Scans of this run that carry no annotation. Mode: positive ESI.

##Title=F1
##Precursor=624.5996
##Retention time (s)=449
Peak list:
peak(59.0630, 24)
peak(252.2680, 1)
peak(264.2716, 5)
peak(337.2626, 1)
peak(353.2674, 12)
peak(530.5209, 1)
peak(547.4493, 1)
peak(547.4697, 4)
peak(548.5392, 4)
peak(548.5713, 1)
peak(566.5340, 1)
peak(576.5505, 1)
peak(588.5591, 1)
peak(588.5927, 1)
peak(589.5168, 1)
peak(606.5798, 5)
peak(622.5934, 1)
peak(624.5989, 100)
$$$$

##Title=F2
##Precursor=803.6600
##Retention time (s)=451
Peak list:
peak(184.0737, 100)
peak(185.0767, 13)
peak(264.2686, 6)
peak(588.5690, 20)
peak(606.5804, 24)
peak(768.6304, 75)
peak(786.6408, 45)
$$$$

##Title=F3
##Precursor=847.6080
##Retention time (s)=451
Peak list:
peak(184.0721, 6)
peak(660.6165, 2)
peak(661.6070, 12)
peak(662.6133, 100)
peak(664.5956, 4)
peak(706.5797, 2)
peak(706.6011, 2)
peak(788.5984, 12)
peak(789.6155, 29)
peak(789.6812, 6)
peak(844.9008, 1)
$$$$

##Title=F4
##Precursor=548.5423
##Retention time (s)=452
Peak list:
peak(252.2680, 13)
peak(264.2697, 78)
peak(282.2664, 3)
peak(530.5150, 14)
peak(548.5376, 100)
$$$$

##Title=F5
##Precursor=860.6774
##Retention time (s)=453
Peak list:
peak(184.0726, 12)
peak(675.6125, 3)
peak(802.6284, 100)
peak(860.6784, 33)
$$$$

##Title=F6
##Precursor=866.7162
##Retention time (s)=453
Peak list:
peak(59.0632, 4)
peak(184.0728, 4)
peak(262.2522, 2)
peak(264.2672, 3)
peak(610.5887, 4)
peak(628.5994, 16)
peak(646.6103, 2)
peak(790.6506, 36)
peak(808.6610, 10)
peak(863.9244, 1)
peak(866.7092, 100)
$$$$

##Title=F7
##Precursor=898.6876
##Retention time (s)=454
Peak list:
peak(184.0732, 9)
peak(264.2676, 1)
peak(493.3863, 1)
peak(628.6165, 2)
peak(704.5502, 1)
peak(713.6264, 5)
peak(715.5766, 1)
peak(790.6570, 3)
peak(838.5988, 1)
peak(840.6412, 100)
peak(898.6898, 20)
$$$$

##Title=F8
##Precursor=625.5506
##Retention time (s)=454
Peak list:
peak(59.0633, 72)
peak(195.0383, 3)
peak(237.0851, 16)
peak(327.2568, 59)
peak(328.2603, 6)
peak(352.2504, 16)
peak(353.2674, 49)
peak(354.2677, 8)
peak(354.2786, 41)
peak(379.2785, 29)
peak(380.2874, 83)
peak(382.3193, 4)
peak(408.3267, 26)
peak(519.4341, 5)
peak(520.4426, 35)
peak(548.4771, 100)
peak(607.6000, 11)
$$$$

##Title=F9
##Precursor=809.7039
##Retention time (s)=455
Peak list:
peak(262.2522, 9)
peak(263.2563, 5)
peak(264.2679, 9)
peak(265.2711, 5)
peak(599.5923, 2)
peak(610.5861, 2)
peak(611.5924, 13)
peak(613.6069, 2)
peak(626.5814, 1)
peak(628.5992, 7)
peak(629.6031, 41)
peak(647.6118, 7)
peak(750.5726, 3)
peak(790.6502, 2)
peak(791.6551, 100)
$$$$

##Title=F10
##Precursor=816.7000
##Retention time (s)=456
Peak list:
peak(59.0630, 4)
peak(184.0732, 3)
peak(185.0758, 1)
peak(186.0775, 1)
peak(307.2993, 1)
peak(578.5834, 5)
peak(589.5517, 8)
peak(596.5930, 15)
peak(631.5624, 1)
peak(758.6086, 16)
peak(814.0623, 1)
peak(816.6968, 100)
$$$$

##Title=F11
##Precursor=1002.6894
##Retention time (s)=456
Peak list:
peak(116.9691, 2)
peak(195.0349, 24)
peak(262.2519, 1)
peak(264.2710, 1)
peak(610.5930, 3)
peak(628.5620, 1)
peak(628.5977, 13)
peak(628.6298, 2)
peak(790.6522, 33)
peak(808.5549, 2)
peak(808.6114, 6)
peak(808.6533, 19)
peak(830.6171, 6)
peak(830.6451, 16)
peak(906.5488, 1)
peak(942.6203, 1)
peak(944.6960, 2)
peak(1002.6882, 100)
$$$$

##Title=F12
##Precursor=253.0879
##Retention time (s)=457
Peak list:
peak(59.0627, 38)
peak(88.9379, 3)
peak(114.9538, 4)
peak(116.9679, 74)
peak(134.9775, 8)
peak(152.9894, 2)
peak(195.0354, 100)
peak(253.0875, 13)
$$$$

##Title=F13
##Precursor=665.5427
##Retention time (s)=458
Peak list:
peak(59.0609, 4)
peak(59.0642, 16)
peak(329.0789, 4)
peak(440.2039, 20)
peak(441.2083, 45)
peak(496.2650, 32)
peak(497.2609, 45)
peak(497.2820, 26)
peak(550.4825, 6)
peak(552.3441, 11)
peak(553.3370, 90)
peak(608.4017, 24)
peak(609.3925, 100)
peak(647.6191, 58)
peak(647.6479, 12)
$$$$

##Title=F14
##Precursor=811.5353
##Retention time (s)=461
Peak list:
peak(184.0717, 49)
peak(626.5822, 19)
peak(627.5809, 33)
peak(630.6096, 34)
peak(631.5986, 23)
peak(631.6218, 57)
peak(648.6091, 46)
peak(649.6245, 96)
peak(649.6772, 12)
peak(670.5889, 30)
peak(752.5790, 58)
peak(752.6052, 16)
peak(776.5624, 40)
peak(787.6448, 62)
peak(787.6946, 16)
peak(793.6691, 38)
peak(809.6433, 100)
peak(809.6988, 5)
$$$$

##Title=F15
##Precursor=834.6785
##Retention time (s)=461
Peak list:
peak(124.9996, 6)
peak(184.0747, 54)
peak(184.9619, 5)
peak(264.2679, 15)
peak(447.3151, 6)
peak(612.6043, 16)
peak(630.6000, 5)
peak(636.5967, 12)
peak(649.5970, 24)
peak(654.6152, 38)
peak(736.6185, 5)
peak(795.6584, 6)
peak(795.6813, 22)
peak(813.6615, 33)
peak(813.6961, 40)
peak(816.6605, 71)
peak(816.7126, 10)
peak(834.6673, 100)
$$$$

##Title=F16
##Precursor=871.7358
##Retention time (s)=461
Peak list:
peak(184.0730, 18)
peak(795.6758, 1)
peak(813.6783, 100)
peak(871.7292, 11)
$$$$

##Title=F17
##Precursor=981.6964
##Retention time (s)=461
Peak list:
peak(184.0725, 13)
peak(787.6638, 100)
peak(981.6927, 18)
$$$$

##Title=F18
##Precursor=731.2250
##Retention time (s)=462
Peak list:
peak(121.1009, 1)
peak(135.1164, 2)
peak(247.2405, 1)
peak(265.2512, 2)
peak(294.3145, 7)
peak(307.2988, 6)
peak(308.2957, 2)
peak(339.2880, 100)
peak(340.2925, 12)
peak(392.2910, 50)
peak(393.2952, 6)
peak(462.2952, 6)
peak(463.2983, 1)
peak(466.3253, 2)
peak(589.5532, 24)
peak(590.5557, 7)
peak(712.5593, 3)
$$$$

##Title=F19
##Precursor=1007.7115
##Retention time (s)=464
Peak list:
peak(184.0731, 13)
peak(813.6805, 100)
peak(1007.7061, 22)
$$$$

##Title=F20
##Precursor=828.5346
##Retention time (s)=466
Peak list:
peak(184.0719, 6)
peak(264.2672, 10)
peak(265.2718, 8)
peak(617.6055, 2)
peak(618.6059, 4)
peak(628.5990, 5)
peak(629.6031, 14)
peak(630.6083, 25)
peak(631.6223, 3)
peak(632.6210, 3)
peak(646.6068, 5)
peak(647.6132, 17)
peak(648.6146, 28)
peak(666.6300, 6)
peak(768.5165, 17)
peak(809.6633, 21)
peak(810.6675, 100)
peak(816.6471, 3)
$$$$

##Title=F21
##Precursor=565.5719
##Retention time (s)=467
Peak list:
peak(195.0395, 2)
peak(281.2872, 6)
peak(282.2746, 13)
peak(309.3240, 6)
peak(310.3113, 24)
peak(327.3270, 2)
peak(327.3439, 10)
peak(371.0590, 8)
peak(463.4187, 7)
peak(464.4051, 2)
peak(464.4310, 9)
peak(520.4676, 13)
peak(520.4913, 32)
peak(530.4778, 14)
peak(547.5420, 10)
peak(548.4619, 10)
peak(548.4800, 22)
peak(565.5659, 100)
$$$$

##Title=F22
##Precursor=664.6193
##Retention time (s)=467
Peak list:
peak(161.0934, 2)
peak(203.1064, 2)
peak(252.2668, 5)
peak(264.2669, 33)
peak(282.2780, 4)
peak(382.3720, 1)
peak(496.2569, 3)
peak(529.4550, 7)
peak(545.4536, 1)
peak(551.3099, 1)
peak(552.3291, 5)
peak(608.3863, 5)
peak(616.5980, 12)
peak(628.5974, 29)
peak(629.6290, 1)
peak(646.6067, 100)
peak(649.1004, 2)
peak(664.6219, 19)
$$$$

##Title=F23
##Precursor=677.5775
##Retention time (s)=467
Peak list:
peak(59.0628, 18)
peak(263.2319, 1)
peak(264.2456, 1)
peak(379.2838, 9)
peak(380.2864, 13)
peak(406.2845, 1)
peak(600.4962, 8)
peak(642.4959, 1)
peak(660.5178, 6)
peak(677.5679, 100)
$$$$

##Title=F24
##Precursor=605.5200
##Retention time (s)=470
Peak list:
peak(59.0625, 18)
peak(217.0128, 3)
peak(223.0491, 14)
peak(271.2079, 15)
peak(279.1104, 17)
peak(335.1622, 2)
peak(335.1816, 11)
peak(605.5237, 100)
$$$$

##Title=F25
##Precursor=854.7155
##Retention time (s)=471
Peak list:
peak(184.0728, 16)
peak(262.2512, 7)
peak(264.2639, 6)
peak(616.5998, 15)
peak(644.6287, 6)
peak(655.6218, 6)
peak(656.6122, 20)
peak(674.6363, 28)
peak(692.6522, 7)
peak(778.6521, 30)
peak(794.5181, 6)
peak(794.5585, 6)
peak(795.5555, 10)
peak(795.5781, 20)
peak(796.6435, 8)
peak(796.6931, 7)
peak(836.6815, 100)
peak(848.6373, 9)
$$$$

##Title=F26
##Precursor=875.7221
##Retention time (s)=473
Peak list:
peak(184.0730, 12)
peak(185.0754, 2)
peak(690.6394, 1)
peak(816.6416, 5)
peak(816.6945, 5)
peak(817.6558, 100)
$$$$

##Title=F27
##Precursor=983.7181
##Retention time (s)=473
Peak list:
peak(184.0731, 10)
peak(789.6772, 100)
peak(983.7039, 19)
$$$$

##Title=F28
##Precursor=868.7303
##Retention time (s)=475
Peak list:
peak(59.0636, 12)
peak(184.0734, 27)
peak(264.2684, 11)
peak(600.6019, 2)
peak(612.6046, 12)
peak(614.6210, 1)
peak(630.6158, 46)
peak(648.6238, 8)
peak(792.6675, 100)
peak(810.6787, 28)
peak(865.9318, 5)
$$$$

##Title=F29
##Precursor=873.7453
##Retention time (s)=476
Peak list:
peak(184.0738, 15)
peak(264.2695, 1)
peak(349.3449, 1)
peak(614.6248, 1)
peak(630.6145, 2)
peak(687.6243, 9)
peak(688.6288, 93)
peak(792.6686, 3)
peak(797.6909, 1)
peak(815.6922, 100)
peak(873.7399, 30)
$$$$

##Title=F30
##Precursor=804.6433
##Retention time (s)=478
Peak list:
peak(184.0732, 24)
peak(185.0763, 5)
peak(186.0768, 3)
peak(264.2652, 2)
peak(284.2953, 2)
peak(606.6020, 4)
peak(607.6250, 1)
peak(622.6077, 9)
peak(623.6116, 22)
peak(624.6122, 64)
peak(640.6218, 16)
peak(641.6215, 37)
peak(642.6269, 100)
peak(661.6075, 6)
peak(663.5955, 2)
peak(769.6630, 2)
peak(786.6697, 2)
peak(787.6747, 2)
$$$$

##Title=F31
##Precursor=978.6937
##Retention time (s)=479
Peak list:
peak(116.9672, 1)
peak(184.0680, 1)
peak(195.0360, 21)
peak(264.2707, 3)
peak(586.5961, 1)
peak(604.6029, 9)
peak(766.6484, 29)
peak(784.6122, 1)
peak(784.6555, 13)
peak(785.0068, 1)
peak(837.6447, 5)
peak(874.6137, 2)
peak(892.6381, 3)
peak(918.6429, 1)
peak(920.7004, 11)
peak(943.7318, 1)
peak(961.6166, 1)
peak(978.6942, 100)
$$$$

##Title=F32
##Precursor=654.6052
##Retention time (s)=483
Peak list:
peak(59.0634, 100)
peak(60.0665, 15)
peak(354.2746, 9)
peak(355.2789, 19)
peak(379.2785, 10)
peak(380.2927, 16)
peak(381.2968, 39)
peak(382.3038, 80)
peak(383.3075, 72)
peak(548.4718, 26)
peak(549.4791, 69)
peak(576.5048, 12)
peak(577.4956, 10)
peak(577.5188, 18)
peak(636.6144, 25)
peak(637.3050, 25)
peak(637.5258, 11)
peak(652.5054, 9)
$$$$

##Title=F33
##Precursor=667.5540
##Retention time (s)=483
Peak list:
peak(59.0633, 16)
peak(59.0843, 1)
peak(161.0954, 1)
peak(162.0928, 1)
peak(204.1116, 1)
peak(292.3062, 1)
peak(311.3106, 4)
peak(473.2782, 3)
peak(648.6285, 3)
peak(649.6284, 39)
peak(649.6647, 1)
peak(667.5495, 100)
$$$$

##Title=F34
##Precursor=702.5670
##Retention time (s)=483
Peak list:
peak(155.0134, 2)
peak(265.2502, 3)
peak(339.2898, 7)
peak(355.0646, 6)
peak(364.2572, 4)
peak(405.2936, 16)
peak(405.3244, 5)
peak(407.3176, 17)
peak(409.3148, 6)
peak(409.3393, 12)
peak(419.2591, 5)
peak(429.2910, 2)
peak(523.4485, 4)
peak(561.5363, 5)
peak(597.4870, 28)
peak(685.5187, 5)
peak(685.5436, 20)
peak(702.5576, 100)
$$$$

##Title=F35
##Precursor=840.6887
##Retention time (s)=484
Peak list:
peak(184.0753, 5)
peak(195.0346, 6)
peak(264.2698, 5)
peak(630.6100, 6)
peak(632.6329, 3)
peak(633.6408, 5)
peak(642.6118, 21)
peak(644.6198, 3)
peak(649.6533, 3)
peak(650.6224, 3)
peak(655.5607, 3)
peak(655.5940, 5)
peak(657.6093, 3)
peak(660.6238, 29)
peak(678.6346, 7)
peak(781.5624, 6)
peak(822.6749, 88)
peak(840.6794, 100)
$$$$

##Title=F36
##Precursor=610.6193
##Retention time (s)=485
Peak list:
peak(59.0641, 20)
peak(207.0355, 11)
peak(266.9934, 4)
peak(311.2652, 4)
peak(355.0651, 14)
peak(575.4979, 46)
peak(610.6194, 100)
$$$$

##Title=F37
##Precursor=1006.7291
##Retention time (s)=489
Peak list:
peak(195.0281, 8)
peak(195.0387, 19)
peak(195.0552, 8)
peak(632.6296, 77)
peak(650.6449, 58)
peak(812.6949, 65)
peak(877.5626, 17)
peak(946.5790, 9)
peak(946.6613, 61)
peak(948.7138, 100)
peak(948.7632, 30)
$$$$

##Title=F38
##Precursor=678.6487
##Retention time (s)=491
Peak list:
peak(121.1040, 2)
peak(135.1165, 2)
peak(149.1315, 2)
peak(237.2186, 2)
peak(245.2297, 2)
peak(263.2354, 7)
peak(319.2650, 1)
peak(379.2830, 35)
peak(381.2991, 100)
peak(407.3142, 74)
peak(545.4671, 1)
peak(573.4849, 83)
peak(601.5206, 25)
peak(643.5173, 2)
peak(661.5353, 16)
peak(678.6517, 3)
$$$$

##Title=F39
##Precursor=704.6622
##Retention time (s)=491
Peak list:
peak(59.0628, 22)
peak(155.0097, 1)
peak(184.0671, 2)
peak(184.0785, 1)
peak(419.2602, 3)
peak(628.5604, 4)
peak(646.6096, 4)
peak(704.6628, 100)
$$$$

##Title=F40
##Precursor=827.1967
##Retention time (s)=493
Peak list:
peak(184.0744, 70)
peak(264.2713, 11)
peak(628.6379, 8)
peak(646.6331, 33)
peak(654.6148, 17)
peak(655.6268, 8)
peak(664.6454, 6)
peak(664.6678, 7)
peak(685.6060, 14)
peak(778.5948, 38)
peak(779.5969, 10)
peak(779.6302, 12)
peak(797.7011, 7)
peak(808.6815, 55)
peak(810.7049, 5)
peak(815.6466, 7)
peak(815.6962, 100)
peak(816.6938, 47)
$$$$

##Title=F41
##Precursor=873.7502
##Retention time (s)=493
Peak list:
peak(184.0736, 30)
peak(185.0767, 5)
peak(186.0786, 3)
peak(676.6497, 2)
peak(688.6281, 7)
peak(797.6851, 1)
peak(815.6965, 100)
peak(838.6996, 4)
peak(856.7086, 2)
$$$$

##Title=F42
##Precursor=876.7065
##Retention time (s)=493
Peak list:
peak(184.0716, 12)
peak(504.3504, 2)
peak(687.6084, 3)
peak(689.6395, 11)
peak(689.6826, 2)
peak(690.6384, 17)
peak(690.6726, 2)
peak(691.6467, 95)
peak(692.1799, 2)
peak(693.4800, 2)
peak(735.6456, 2)
peak(815.7060, 2)
peak(817.6293, 2)
peak(817.7001, 2)
peak(817.7221, 4)
peak(818.6622, 100)
peak(873.6970, 3)
peak(873.8410, 2)
$$$$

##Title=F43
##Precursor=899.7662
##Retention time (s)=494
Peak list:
peak(184.0764, 32)
peak(184.0924, 4)
peak(294.2483, 4)
peak(621.5844, 5)
peak(656.6263, 8)
peak(691.6277, 11)
peak(713.6512, 22)
peak(714.6351, 44)
peak(714.6695, 8)
peak(780.5966, 6)
peak(780.6234, 12)
peak(812.6771, 15)
peak(839.6702, 28)
peak(839.7034, 46)
peak(841.6928, 27)
peak(841.7181, 100)
peak(841.7538, 20)
peak(881.7156, 12)
$$$$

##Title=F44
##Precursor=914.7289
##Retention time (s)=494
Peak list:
peak(184.0744, 12)
peak(795.5753, 3)
peak(844.6774, 25)
peak(854.4513, 1)
peak(856.6773, 100)
peak(870.7023, 5)
peak(897.6728, 2)
peak(897.7312, 1)
peak(914.7288, 35)
$$$$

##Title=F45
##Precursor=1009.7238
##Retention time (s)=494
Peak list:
peak(184.0737, 12)
peak(797.6943, 2)
peak(815.6964, 100)
peak(1009.7256, 25)
$$$$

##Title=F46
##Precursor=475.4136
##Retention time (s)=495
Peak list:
peak(57.0715, 1)
peak(57.0822, 3)
peak(107.0506, 73)
peak(121.0636, 13)
peak(149.0596, 100)
peak(163.1110, 29)
peak(167.0710, 29)
peak(205.1218, 20)
peak(419.3518, 84)
$$$$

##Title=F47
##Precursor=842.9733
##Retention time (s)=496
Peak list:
peak(184.0729, 100)
peak(185.0765, 10)
peak(262.2510, 3)
peak(627.6320, 4)
peak(644.6320, 4)
peak(645.6249, 7)
peak(662.6418, 48)
peak(680.6542, 63)
peak(784.6148, 8)
peak(807.6906, 18)
peak(824.6748, 7)
peak(824.7076, 4)
peak(825.6951, 9)
peak(825.7189, 4)
peak(839.6890, 5)
$$$$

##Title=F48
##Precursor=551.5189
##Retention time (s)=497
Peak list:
peak(107.0496, 15)
peak(108.0538, 15)
peak(149.0612, 23)
peak(150.0621, 26)
peak(151.0632, 16)
peak(152.0657, 7)
peak(167.0741, 8)
peak(168.0730, 10)
peak(170.0850, 7)
peak(420.3550, 6)
peak(421.3574, 36)
peak(422.3603, 64)
peak(476.4297, 6)
peak(477.4189, 35)
peak(478.4190, 79)
peak(533.4912, 7)
peak(534.4896, 8)
peak(551.5110, 100)
$$$$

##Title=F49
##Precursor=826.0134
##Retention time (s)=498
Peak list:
peak(262.2528, 11)
peak(263.2555, 7)
peak(264.2698, 2)
peak(276.2682, 2)
peak(277.2704, 1)
peak(615.6060, 2)
peak(618.6269, 1)
peak(626.6126, 1)
peak(627.6214, 7)
peak(629.6578, 2)
peak(630.6155, 2)
peak(632.6226, 1)
peak(644.6348, 6)
peak(645.6360, 34)
peak(648.6259, 2)
peak(663.6516, 5)
peak(807.6866, 100)
$$$$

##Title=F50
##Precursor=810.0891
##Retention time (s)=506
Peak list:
peak(59.0622, 11)
peak(59.0681, 3)
peak(135.1145, 4)
peak(493.4205, 8)
peak(494.4101, 12)
peak(519.4315, 41)
peak(520.4420, 39)
peak(548.4545, 36)
peak(548.4758, 30)
peak(661.6061, 100)
peak(661.6316, 13)
peak(661.6562, 13)
peak(774.6721, 82)
peak(791.6693, 19)
$$$$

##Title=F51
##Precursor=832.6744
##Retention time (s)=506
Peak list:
peak(184.0738, 24)
peak(195.0354, 6)
peak(264.2695, 2)
peak(265.2711, 3)
peak(633.6311, 3)
peak(634.6414, 6)
peak(635.6406, 5)
peak(650.6416, 10)
peak(651.6445, 22)
peak(652.6461, 73)
peak(668.6491, 12)
peak(669.6547, 32)
peak(670.6577, 100)
peak(689.6457, 4)
peak(796.6865, 3)
peak(797.6907, 22)
peak(814.7007, 3)
peak(815.6989, 10)
$$$$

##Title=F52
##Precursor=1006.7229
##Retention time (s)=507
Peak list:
peak(116.9676, 2)
peak(195.0355, 26)
peak(264.2683, 3)
peak(535.3137, 1)
peak(614.6188, 4)
peak(632.6298, 12)
peak(638.4125, 2)
peak(650.6485, 3)
peak(794.6840, 36)
peak(812.6931, 18)
peak(843.5846, 1)
peak(859.6884, 1)
peak(865.6877, 1)
peak(902.6542, 1)
peak(948.7245, 1)
peak(989.7739, 1)
peak(1003.4928, 1)
peak(1006.7197, 100)
$$$$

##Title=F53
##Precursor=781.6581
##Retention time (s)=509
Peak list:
peak(59.0627, 5)
peak(59.0755, 1)
peak(321.2086, 4)
peak(423.3357, 1)
peak(476.3297, 1)
peak(508.4055, 4)
peak(548.4949, 1)
peak(549.5017, 2)
peak(563.4611, 1)
peak(661.5052, 17)
peak(721.4614, 2)
peak(721.5281, 44)
peak(721.5794, 3)
peak(722.9271, 2)
peak(746.6067, 1)
peak(764.5563, 1)
peak(771.5770, 1)
peak(781.6559, 100)
$$$$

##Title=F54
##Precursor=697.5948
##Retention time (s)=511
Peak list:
peak(59.0631, 100)
peak(60.0671, 21)
peak(81.0788, 7)
peak(582.5337, 18)
peak(633.6291, 6)
peak(680.5451, 26)
peak(680.6077, 13)
$$$$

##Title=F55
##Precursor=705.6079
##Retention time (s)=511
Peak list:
peak(59.0628, 60)
peak(81.0686, 10)
peak(110.1236, 8)
peak(119.0858, 8)
peak(148.1196, 4)
peak(184.0769, 25)
peak(239.2415, 23)
peak(287.2321, 28)
peak(288.2458, 19)
peak(313.2820, 45)
peak(383.3184, 74)
peak(384.3196, 100)
peak(410.3345, 15)
peak(431.3156, 38)
peak(600.4970, 18)
peak(646.5366, 9)
peak(688.5476, 29)
$$$$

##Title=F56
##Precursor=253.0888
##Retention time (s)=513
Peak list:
peak(59.0632, 35)
peak(88.9370, 4)
peak(114.9540, 3)
peak(116.9682, 72)
peak(134.9807, 7)
peak(152.9888, 3)
peak(195.0357, 100)
peak(253.0887, 14)
$$$$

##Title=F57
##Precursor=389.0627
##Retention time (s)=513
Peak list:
peak(116.9679, 30)
peak(134.9788, 5)
peak(152.9878, 3)
peak(159.0154, 1)
peak(195.0358, 100)
peak(329.0081, 3)
peak(371.0549, 21)
peak(389.0670, 7)
$$$$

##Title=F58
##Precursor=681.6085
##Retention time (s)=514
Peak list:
peak(59.0636, 2)
peak(239.2354, 1)
peak(263.2375, 4)
peak(264.2394, 3)
peak(381.2992, 12)
peak(382.3011, 14)
peak(383.3138, 30)
peak(384.3189, 39)
peak(407.3151, 40)
peak(408.3181, 62)
peak(409.3306, 11)
peak(410.3329, 16)
peak(548.4725, 2)
peak(575.5013, 14)
peak(576.5032, 100)
peak(604.5320, 3)
peak(664.4556, 2)
peak(664.5513, 2)
$$$$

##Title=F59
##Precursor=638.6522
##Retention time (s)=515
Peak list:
peak(59.0640, 20)
peak(337.2641, 2)
peak(339.2832, 23)
peak(509.1804, 15)
peak(565.2429, 19)
peak(603.5298, 26)
peak(620.6913, 5)
peak(621.3043, 28)
peak(621.3181, 4)
peak(638.6519, 100)
$$$$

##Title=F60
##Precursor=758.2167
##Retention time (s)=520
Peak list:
peak(73.0502, 1)
peak(147.0651, 2)
peak(207.0400, 1)
peak(221.0813, 4)
peak(267.0040, 2)
peak(281.0497, 16)
peak(299.0617, 3)
peak(326.9627, 2)
peak(341.0167, 6)
peak(344.9797, 1)
peak(355.0679, 6)
peak(359.0345, 2)
peak(400.9809, 1)
peak(409.3312, 2)
peak(415.0388, 5)
peak(429.0874, 8)
peak(503.1082, 15)
peak(758.2183, 100)
$$$$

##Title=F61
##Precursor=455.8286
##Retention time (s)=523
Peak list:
peak(124.9974, 3)
peak(321.2087, 100)
peak(339.2229, 31)
peak(357.2279, 2)
peak(407.3194, 29)
peak(407.3322, 5)
peak(455.8315, 28)
$$$$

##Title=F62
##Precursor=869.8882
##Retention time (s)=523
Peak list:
peak(184.0755, 37)
peak(207.9996, 18)
peak(684.5903, 42)
peak(684.6218, 12)
peak(686.5793, 4)
peak(686.6552, 36)
peak(807.6505, 4)
peak(810.5984, 31)
peak(810.6312, 35)
peak(843.7252, 31)
peak(843.7433, 18)
peak(844.7049, 13)
peak(865.7091, 14)
peak(866.6550, 14)
peak(866.7142, 100)
$$$$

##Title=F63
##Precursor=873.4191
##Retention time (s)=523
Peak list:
peak(86.0973, 2)
peak(124.9999, 4)
peak(184.0731, 100)
peak(185.0757, 5)
peak(608.4589, 1)
peak(869.9017, 2)
peak(870.9096, 2)
$$$$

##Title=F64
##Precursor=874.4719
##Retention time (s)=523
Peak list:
peak(124.9995, 4)
peak(184.0727, 100)
peak(185.0764, 19)
peak(186.0765, 3)
peak(689.6391, 13)
peak(871.9260, 2)
$$$$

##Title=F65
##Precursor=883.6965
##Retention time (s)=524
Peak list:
peak(184.0720, 11)
peak(689.6436, 2)
peak(711.6211, 7)
peak(835.6101, 14)
peak(872.7049, 100)
peak(873.7040, 3)
peak(874.7125, 1)
peak(875.7078, 1)
peak(883.6931, 13)
$$$$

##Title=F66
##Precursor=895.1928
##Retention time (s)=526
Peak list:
peak(146.9816, 9)
peak(689.6391, 24)
peak(711.6206, 77)
peak(712.6238, 6)
peak(835.6139, 100)
peak(836.6177, 11)
peak(891.8174, 5)
peak(895.1915, 22)
$$$$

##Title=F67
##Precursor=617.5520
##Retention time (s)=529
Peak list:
peak(59.0625, 28)
peak(253.0927, 2)
peak(394.3674, 4)
peak(530.4593, 7)
peak(566.3282, 5)
peak(599.5858, 5)
peak(617.5565, 100)
$$$$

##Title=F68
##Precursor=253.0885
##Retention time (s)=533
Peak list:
peak(59.0631, 41)
peak(88.9381, 4)
peak(114.9543, 4)
peak(116.9678, 71)
peak(134.9788, 7)
peak(152.9890, 3)
peak(195.0358, 100)
peak(253.0889, 11)
$$$$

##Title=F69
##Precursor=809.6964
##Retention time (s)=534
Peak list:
peak(59.0653, 4)
peak(496.4495, 3)
peak(522.4600, 3)
peak(524.4772, 3)
peak(535.4274, 5)
peak(537.4404, 4)
peak(538.4620, 5)
peak(549.4904, 6)
peak(552.5211, 4)
peak(564.4702, 8)
peak(576.4924, 3)
peak(577.5251, 6)
peak(578.5183, 3)
peak(727.5007, 5)
peak(749.5964, 5)
peak(791.6659, 5)
peak(792.6250, 7)
peak(809.6951, 100)
$$$$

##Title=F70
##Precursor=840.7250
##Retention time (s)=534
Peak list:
peak(252.2689, 2)
peak(264.2666, 20)
peak(282.2749, 2)
peak(292.2895, 2)
peak(549.4689, 3)
peak(550.4901, 4)
peak(551.4843, 3)
peak(630.6524, 2)
peak(642.6478, 9)
peak(644.6653, 3)
peak(655.5590, 4)
peak(660.6603, 41)
peak(678.6642, 6)
peak(805.6877, 4)
peak(805.7225, 3)
peak(822.7075, 100)
peak(823.7423, 2)
peak(840.7214, 40)
$$$$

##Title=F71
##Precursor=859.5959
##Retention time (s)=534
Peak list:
peak(116.9680, 6)
peak(184.0733, 5)
peak(195.0352, 100)
peak(547.4754, 2)
peak(548.4671, 3)
peak(562.4420, 2)
peak(573.4715, 2)
peak(576.4991, 2)
peak(587.4642, 2)
peak(588.4673, 5)
peak(614.4784, 3)
peak(674.6168, 2)
peak(697.6708, 2)
peak(824.6696, 2)
peak(824.7091, 2)
peak(842.6810, 6)
peak(842.7218, 2)
peak(859.5920, 59)
$$$$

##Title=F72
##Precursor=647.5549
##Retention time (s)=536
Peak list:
peak(259.0655, 1)
peak(263.2410, 1)
peak(332.3242, 2)
peak(360.3511, 2)
peak(453.0934, 2)
peak(612.5936, 16)
peak(612.6387, 1)
peak(647.5519, 100)
$$$$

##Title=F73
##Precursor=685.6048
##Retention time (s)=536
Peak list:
peak(383.3091, 5)
peak(384.3185, 10)
peak(385.3218, 13)
peak(386.3241, 8)
peak(409.3285, 5)
peak(410.3307, 17)
peak(411.3349, 26)
peak(412.3379, 14)
peak(413.3495, 3)
peak(430.0941, 3)
peak(552.4901, 2)
peak(578.5159, 3)
peak(578.5343, 6)
peak(579.5226, 8)
peak(579.5432, 3)
peak(580.5216, 39)
peak(668.5856, 2)
peak(685.6044, 100)
$$$$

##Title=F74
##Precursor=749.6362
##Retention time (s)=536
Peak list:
peak(59.0634, 29)
peak(749.6323, 100)
$$$$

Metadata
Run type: pooled QC
Method: positive ion mode
Title: Metabolomics Workbench ST000667 - GNPS - Diabetic Microvascular Plasma/Tissue Comparison
